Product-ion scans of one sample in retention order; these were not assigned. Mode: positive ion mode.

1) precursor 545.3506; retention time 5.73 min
{"m_z": [228.1773,339.2696,343.2301,407.2851,457.3297,484.9431,485.5622,527.2876,528.3387,529.3912], "height": [150,109,133,64,53,80,121,235,1000,134]}

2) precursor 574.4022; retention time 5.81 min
{"m_z": [211.1537,274.1071,420.4425,448.4359,451.4431,452.4964,453.2922,487.4114,488.4359,493.4695,497.4138,514.3820,518.4088,519.2166,524.6596,529.2695,539.4556,542.5512,555.4379,556.4608,557.4774,565.9700], "height": [32,31,55,38,107,108,33,55,39,46,193,61,35,35,73,51,175,55,84,1000,669,55]}

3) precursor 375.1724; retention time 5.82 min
{"m_z": [263.0474,319.1100,375.1732], "height": [466,1000,594]}

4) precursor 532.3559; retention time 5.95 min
{"m_z": [431.2311,487.2472,515.3615], "height": [234,1000,452]}

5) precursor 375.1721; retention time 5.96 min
{"m_z": [263.0475,319.1102,375.1733], "height": [460,1000,583]}

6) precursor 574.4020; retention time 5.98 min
{"m_z": [190.0266,256.1914,328.1969,333.8525,421.1781,441.2685,481.0179,481.7810,487.1916,488.3988,497.3366,516.3536,519.2414,521.3945,527.0176,539.3716,542.5349,554.3879,555.4501,556.1993,557.3087,566.5466], "height": [158,182,427,271,178,253,990,185,341,346,357,311,249,187,149,672,300,340,143,270,1000,154]}

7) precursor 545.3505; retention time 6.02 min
{"m_z": [139.0888,151.1864,179.0605,245.1446,269.1116,353.1573,433.3118,485.3355,498.0657,545.3545], "height": [50,84,142,67,88,143,145,82,139,1000]}

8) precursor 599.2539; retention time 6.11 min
{"m_z": [175.0156,181.0265,227.0475,231.0786,257.0578,283.1101,313.1207,331.1310,369.1835,487.1290,543.1919,599.2548], "height": [29,50,42,24,30,111,518,22,187,173,1000,339]}

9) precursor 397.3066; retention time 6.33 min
{"m_z": [207.0847,209.1223,239.2133,267.2093,269.1617,271.1952,283.0766,285.1446,309.1919,319.2513,323.2612,333.2705,337.1325,339.2074,351.2147,353.0123,355.2601,361.2485,365.3285,379.2241,380.2494,389.2045], "height": [93,126,117,151,72,208,88,71,184,112,183,167,521,220,357,156,128,252,191,1000,137,82]}

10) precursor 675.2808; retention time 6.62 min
{"m_z": [200.9896,331.0869,332.0899,333.0841,388.1534,389.1470,506.0994,507.0929,561.1587,562.1617,563.1560,618.2243,619.2188,675.2825], "height": [54,24,22,146,28,172,36,217,39,148,1000,87,704,142]}

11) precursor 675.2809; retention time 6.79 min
{"m_z": [200.9897,333.0844,388.1536,389.1475,506.1004,507.0934,562.1619,563.1561,618.2258,619.2189,675.2832], "height": [55,149,22,181,23,217,83,1000,42,719,138]}

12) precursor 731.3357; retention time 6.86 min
{"m_z": [287.2971,367.4008,521.4235,522.5284,599.3795,601.4491,641.4551,646.3961,653.4302,654.4713,657.5414,671.1768,673.3759,675.1920,685.5070,687.3858,692.9872,695.5203,699.5663,712.6564,713.6078,714.6835], "height": [81,53,99,42,55,47,40,57,88,104,56,136,1000,48,49,63,59,52,40,52,648,269]}

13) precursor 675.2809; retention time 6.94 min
{"m_z": [333.0835,388.1521,389.1465,507.0928,561.1573,562.1608,563.1558,618.2241,619.2183,675.2817], "height": [54,22,138,96,24,102,756,107,1000,375]}

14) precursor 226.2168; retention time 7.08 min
{"m_z": [100.1379,122.1201,125.0762,137.1703,141.1199,148.1757,153.1826,155.1292,167.1593,169.0763,182.1365,183.2032,184.2310,185.0843,191.1992,196.1613,208.1415,209.2364], "height": [1000,34,21,26,604,26,33,70,630,59,97,48,117,37,81,35,715,327]}

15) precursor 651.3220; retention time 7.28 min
{"m_z": [184.0906,203.1256,219.1449,423.2612,590.2461,591.3518,593.3941,595.2528,607.3227,619.4852,633.3945,634.3513], "height": [24,29,364,24,27,72,142,1000,39,24,101,27]}

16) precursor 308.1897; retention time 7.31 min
{"m_z": [129.0019,171.0632,176.0926,218.1144,267.1749,267.7820,272.2359,285.1495,289.3286,290.2608,291.1314,308.1879], "height": [102,138,212,148,1000,31,51,163,41,521,44,183]}

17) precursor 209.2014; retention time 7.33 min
{"m_z": [113.0893,121.1190,123.0767,135.1446,137.0980,139.1350,149.0390,151.0670,152.1928,153.1640,163.0831,165.1268,167.1178,177.2079,181.1012,182.1640,190.0967,191.0986,192.1728], "height": [74,79,43,47,21,144,450,120,101,108,90,24,364,30,44,550,24,1000,107]}

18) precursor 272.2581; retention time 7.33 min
{"m_z": [95.0854,109.0649,109.1010,111.0439,123.1167,132.8944,137.1333,143.0928,167.1070,209.1177,211.2063,237.1131,244.2636,254.2483,255.1238,255.2320], "height": [190,63,120,113,72,45,52,35,204,87,138,57,513,525,131,1000]}

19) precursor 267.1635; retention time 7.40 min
{"m_z": [81.1019,121.1036,125.1510,169.1696,171.1357,177.1819,179.1350,183.1183,185.1115,191.1861,195.1609,197.1580,203.1451,207.1023,209.2247,211.2439,221.1340,223.1605,225.1299,231.2368,235.2115,249.2020], "height": [55,55,65,449,53,67,133,248,61,94,42,158,77,191,168,201,151,134,207,129,91,1000]}

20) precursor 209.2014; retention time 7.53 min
{"m_z": [113.0765,121.1169,124.0658,133.1408,135.1764,137.0618,139.1674,149.0716,151.1846,152.1237,153.0528,163.1585,166.1719,167.0406,181.2186,182.1682,191.0941,192.1106], "height": [39,62,27,23,24,23,223,368,76,141,85,53,34,321,35,334,1000,163]}

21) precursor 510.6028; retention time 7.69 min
{"m_z": [133.0845,134.0907,150.0858,162.1111,163.1173,164.1235,191.0903,192.0962,193.1022,209.1231,210.1292,211.1338,255.2326], "height": [55,48,30,94,508,328,410,1000,354,29,762,27,35]}

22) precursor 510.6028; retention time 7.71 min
{"m_z": [150.1068,162.1878,163.1504,164.1986,191.1363,192.1289,193.1138,210.1201,211.1184,462.6982,490.8529,491.6698,493.4377], "height": [24,43,122,34,169,350,132,1000,67,30,53,398,67]}

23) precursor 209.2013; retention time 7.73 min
{"m_z": [69.0422,113.0740,121.0532,123.1222,124.1046,135.1125,139.1192,149.0366,151.1387,152.1296,153.1890,163.1069,167.0530,181.0739,182.1992,190.2445,191.1379,192.1476], "height": [28,44,37,26,38,77,224,363,103,160,72,76,317,52,401,37,1000,235]}

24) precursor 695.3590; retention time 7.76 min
{"m_z": [251.1071,381.4355,507.4325,633.6234,635.3953,651.2590,656.3856,657.4131,659.4365,677.6112,678.9754,686.7192,687.5042], "height": [20,20,26,33,40,32,39,125,112,80,31,1000,198]}

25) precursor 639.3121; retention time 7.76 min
{"m_z": [337.0247,338.0282,339.0292,393.0876,394.0908,395.0923,470.1226,471.1245,525.1819,526.1847,527.1871,582.2479,583.2502,639.3138], "height": [31,34,25,50,83,68,22,26,25,165,314,278,1000,151]}

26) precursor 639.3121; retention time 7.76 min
{"m_z": [526.2831,581.7764,582.4105,583.1227], "height": [34,270,1000,563]}

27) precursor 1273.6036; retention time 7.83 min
{"m_z": [142.1421,203.9979,273.9124,310.8994,432.5222,525.1770,531.0605,550.8756,581.2451,637.3097,653.5806,688.2141,713.1822,769.8949,995.1762,1081.5685,1095.0211,1188.2155], "height": [65,58,69,57,55,319,54,62,1000,243,63,63,58,58,64,72,52,54]}

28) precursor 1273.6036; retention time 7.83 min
{"m_z": [525.2285,581.2948,637.3669,638.1006], "height": [116,367,1000,28]}

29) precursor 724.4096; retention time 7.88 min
{"m_z": [253.9015,310.9302,404.3669,521.4448,525.2766,528.0966,577.6465,636.4815,637.3815,638.4597,647.5610,653.0817,659.5049,660.7699,664.5521,686.1815,688.6426,691.6996,705.3491,706.6216,707.5177,716.3781], "height": [385,389,188,472,189,218,207,258,889,1000,186,279,367,244,415,190,227,243,301,888,607,335]}

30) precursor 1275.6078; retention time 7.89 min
{"m_z": [469.0308,525.1636,526.1189,527.1359,581.2116,582.2755,583.1936,637.2862,638.2874,639.2676], "height": [24,107,128,61,308,349,183,658,1000,648]}

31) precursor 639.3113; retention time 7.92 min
{"m_z": [337.0249,338.0278,339.0289,393.0870,394.0904,395.0919,471.1248,525.1787,526.1840,527.1867,582.2473,583.2498,639.3132], "height": [27,39,22,55,86,69,26,21,141,318,243,1000,154]}

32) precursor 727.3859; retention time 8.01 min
{"m_z": [283.1115,313.1227,369.1836,370.1876,557.2075,558.2029,613.2704,614.2755,669.3340,670.3365,727.3844], "height": [26,48,352,23,189,21,814,138,1000,229,64]}

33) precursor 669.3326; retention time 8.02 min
{"m_z": [181.0268,189.0318,227.0479,245.0948,283.1104,313.1213,314.1249,339.1733,353.1892,369.1841,370.1872,383.1998,501.1463,557.2084,558.2118,613.2715,614.2757,669.3349], "height": [200,34,31,84,127,309,33,31,26,1000,138,35,37,525,102,888,216,393]}

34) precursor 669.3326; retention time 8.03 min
{"m_z": [369.2761,557.2794,613.3067,614.0892], "height": [124,118,1000,48]}

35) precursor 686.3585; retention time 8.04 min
{"m_z": [149.0797,189.0285,195.2079,226.0634,230.0948,241.0610,245.0954,255.2333,260.0467,337.8131,348.8684,369.1796,386.2097,401.2087,457.1529,468.1423,551.1840,557.2076,569.4039,571.4037,613.2752,669.3369], "height": [57,73,63,75,234,99,197,107,62,54,70,140,1000,653,110,98,68,97,108,273,122,85]}

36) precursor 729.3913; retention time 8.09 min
{"m_z": [109.0000,132.8266,145.8660,246.9380,314.1274,369.1823,370.1873,371.1888,389.4525,443.5320,469.0843,525.1591,557.2061,558.2094,559.0165,559.2111,613.2692,614.2734,615.2781,669.3317,670.3372,671.3374], "height": [36,36,46,39,58,397,405,115,40,47,38,70,88,214,47,86,301,884,426,209,1000,504]}

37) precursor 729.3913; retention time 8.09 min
{"m_z": [669.3765,670.3420,671.3105,729.3849], "height": [188,1000,182,21]}

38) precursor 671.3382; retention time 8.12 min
{"m_z": [181.0266,182.0301,189.0317,245.0946,246.0978,283.1101,284.1137,313.1209,314.1243,315.1266,369.1839,370.1870,371.1896,384.2032,502.1489,557.2081,558.2117,559.2142,613.2702,614.2745,615.2767,671.3397], "height": [250,55,48,83,44,102,86,253,234,57,646,906,278,35,35,158,563,296,120,1000,614,342]}

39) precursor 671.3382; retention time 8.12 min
{"m_z": [369.2067,370.2031,558.1960,613.6461,614.3254,615.1096], "height": [40,53,51,223,1000,260]}

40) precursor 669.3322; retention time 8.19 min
{"m_z": [181.0265,189.0316,227.0473,245.0945,283.1100,313.1208,339.1728,353.1888,369.1837,383.1992,501.1449,557.2074,613.2706,669.3338], "height": [167,25,25,68,109,289,32,24,1000,31,42,546,973,458]}

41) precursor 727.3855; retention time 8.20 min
{"m_z": [100.0617,123.9474,141.8392,149.1570,194.1734,261.7405,295.0813,369.1823,557.2081,562.9672,613.2715,669.3325,674.8149,727.3773], "height": [52,55,52,46,46,56,49,321,193,60,782,1000,54,68]}

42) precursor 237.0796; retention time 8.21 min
{"m_z": [81.0902,104.1265,111.1342,113.0025,121.0426,123.1592,127.0855,135.1262,137.1370,149.1259,165.1935,177.2024,179.2284,191.1203,209.1650,219.1644,220.2067], "height": [35,65,37,24,35,64,21,48,31,37,22,39,114,45,47,1000,25]}

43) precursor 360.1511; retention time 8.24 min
{"m_z": [97.0213,132.1367,133.0714,148.1740,149.9977,237.0461,255.2745,303.3066,311.1415,315.3306,325.3029,328.4065,341.3306,342.9590,343.6531], "height": [21,25,129,31,232,31,42,22,610,35,58,91,62,1000,58]}

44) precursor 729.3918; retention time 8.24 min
{"m_z": [669.5840,670.4185,671.3870], "height": [191,1000,507]}

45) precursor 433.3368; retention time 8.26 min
{"m_z": [133.0843,134.0906,136.1063,162.1110,163.0954,163.1172,164.1012,173.0791,190.1060,191.1122,192.0964,204.0996,205.1057,206.1117,223.1386,372.3102,373.3162,414.3207,415.3305], "height": [30,37,37,190,39,640,43,21,35,86,42,56,1000,938,629,60,230,26,32]}

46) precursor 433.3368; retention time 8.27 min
{"m_z": [205.1124,206.0986,223.1276,372.2949,373.2862,400.3249,401.2919,414.3389,415.2953], "height": [132,112,1000,53,153,227,600,97,140]}

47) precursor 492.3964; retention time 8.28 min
{"m_z": [207.0162,301.2365,365.6788,378.4053,403.4145,407.4974,415.1937,420.2572,429.1614,432.2977,433.1692,434.3497,447.3651,451.1728,455.4710,456.3684,459.4980,473.4759,474.4574,475.3903,483.8138,484.5247], "height": [176,128,134,220,217,166,191,156,213,655,659,1000,727,203,163,219,151,598,986,780,409,146]}

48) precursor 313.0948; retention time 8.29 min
{"m_z": [91.0388,107.0523,109.0499,163.0602,207.0328,208.0327,209.0291,210.0130,211.0075,223.0279,224.0284,225.0421,226.0036,226.0436,227.0083,227.0399,229.0203,241.0383,242.0388,243.0348,313.0965], "height": [10,49,6,9,60,54,82,15,17,62,71,156,6,163,8,228,8,82,79,126,1000]}

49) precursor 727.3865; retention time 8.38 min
{"m_z": [152.9846,184.0752,239.0322,247.8897,295.1112,295.9092,324.0513,335.0075,356.2361,369.1838,371.1259,412.2165,427.1887,500.6595,557.2138,558.1674,613.2694,615.2136,669.3333,671.2772], "height": [33,35,120,42,37,34,35,39,31,99,175,29,962,31,48,42,355,156,1000,454]}

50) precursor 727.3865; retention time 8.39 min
{"m_z": [427.1639,615.4069,641.6816,642.3785,655.1160,667.3876,668.7405,669.4022,670.2540,671.3266,683.3690,688.7000,695.6459,708.7410,709.5904,719.2464], "height": [191,31,22,49,26,93,74,1000,20,337,42,21,23,36,67,26]}

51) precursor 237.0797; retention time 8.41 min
{"m_z": [104.1234,105.1117,109.1487,123.0820,137.1213,138.1581,149.1163,152.1832,153.1223,161.1407,175.2095,177.1149,180.0443,181.1332,191.1112,193.1065,195.2004,201.2417,205.1194,209.1985,219.1301,220.1567], "height": [142,35,74,65,32,61,67,44,33,34,33,148,42,35,117,44,104,58,43,86,1000,77]}

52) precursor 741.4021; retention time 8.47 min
{"m_z": [369.1832,571.2222,599.2555,627.2852,628.2909,655.3163,683.3481,684.3513], "height": [143,49,38,403,64,33,1000,263]}

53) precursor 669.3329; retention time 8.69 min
{"m_z": [181.0270,189.0322,227.0483,245.0952,257.0588,283.1108,284.1142,297.1268,313.1216,314.1252,339.1738,353.1898,369.1845,370.1876,383.2002,501.1469,557.2089,558.2126,613.2720,614.2761,615.2815,669.3356], "height": [258,44,39,102,20,149,23,22,368,58,36,32,1000,216,37,40,497,152,762,287,21,325]}

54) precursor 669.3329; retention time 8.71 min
{"m_z": [369.7004,371.8399,558.3928,613.3551,614.0482], "height": [97,22,461,1000,853]}

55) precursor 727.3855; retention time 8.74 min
{"m_z": [337.0746,353.4257,386.2426,394.3193,421.3308,597.4422,612.7070,621.8694,629.2902,641.0479,641.9764,645.2234,651.4382,663.6130,667.5199,668.8494,669.4656,691.5933,695.3674,707.6340,709.3782,718.3395], "height": [52,59,53,62,76,75,72,97,77,72,94,91,68,66,246,165,1000,136,66,93,194,151]}

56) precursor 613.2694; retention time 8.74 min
{"m_z": [175.0158,181.0265,189.0315,227.0475,239.0472,245.0943,257.0581,283.1099,297.1256,313.1207,327.1362,369.1836,383.1993,501.1451,557.2072,613.2704], "height": [21,72,48,53,22,81,23,131,29,1000,27,284,22,87,842,372]}

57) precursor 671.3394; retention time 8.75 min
{"m_z": [181.0265,182.0297,189.0316,227.0469,245.0945,246.0976,283.1100,284.1133,313.1208,314.1241,315.1262,369.1837,370.1868,371.1894,502.1485,557.2081,558.2113,559.2140,613.2696,614.2741,615.2766,671.3392], "height": [231,46,32,34,78,44,100,83,236,194,48,626,872,216,33,157,557,237,118,1000,488,270]}

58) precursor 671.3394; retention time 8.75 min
{"m_z": [369.2469,370.2505,558.3079,613.6781,614.4180,615.2426], "height": [42,53,51,202,1000,341]}

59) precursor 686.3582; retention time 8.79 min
{"m_z": [175.1933,381.2491,387.3760,429.1190,459.4051,468.3348,476.8197,477.5482,537.3107,592.0686,601.2422,609.3853,622.5026,626.4758,627.2764,628.3549,630.3063,641.5355,651.3480,666.8952,668.2744,669.5740], "height": [49,55,92,90,73,73,118,72,54,69,76,85,114,74,55,59,150,48,192,49,292,1000]}

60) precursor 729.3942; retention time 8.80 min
{"m_z": [613.3407,614.3550,639.2529,641.3727,669.2865,670.4097,671.3171,710.5253,711.4679], "height": [41,39,25,25,288,379,1000,35,72]}

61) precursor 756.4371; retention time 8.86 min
{"m_z": [538.2803,597.6873,607.0034,657.5207,669.3077,671.5181,675.1693,695.5937,696.7740,697.5385,698.6637,699.5167,711.6111,712.9472,713.7014,721.1422,723.5920,724.5676,737.6561,738.4388,739.4783,747.0917], "height": [469,134,125,172,1000,361,138,220,262,484,326,182,162,286,190,148,150,264,260,389,360,211]}

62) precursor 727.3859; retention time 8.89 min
{"m_z": [184.1379,205.0630,383.2515,482.4883,539.2709,543.2169,594.9785,612.6680,642.4190,645.1523,663.1860,666.8522,667.4634,669.4238,670.2071,695.4802,697.4136,698.4979,702.9521,708.6263,709.3578,719.6035], "height": [47,42,56,36,37,34,50,70,48,56,104,59,183,1000,51,55,78,44,51,81,200,54]}

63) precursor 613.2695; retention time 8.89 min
{"m_z": [181.0264,189.0316,227.0474,239.0474,245.0945,257.0581,283.1101,297.1255,313.1207,327.1361,369.1835,501.1451,557.2073,613.2706], "height": [86,55,58,21,84,24,133,27,1000,27,271,82,665,249]}

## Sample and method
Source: Homo sapiens
Instrument: LTQ Velos ETD
Method: lipidomics LC-MS/MS positive mode
Material: cerebrospinal fluid
Clinical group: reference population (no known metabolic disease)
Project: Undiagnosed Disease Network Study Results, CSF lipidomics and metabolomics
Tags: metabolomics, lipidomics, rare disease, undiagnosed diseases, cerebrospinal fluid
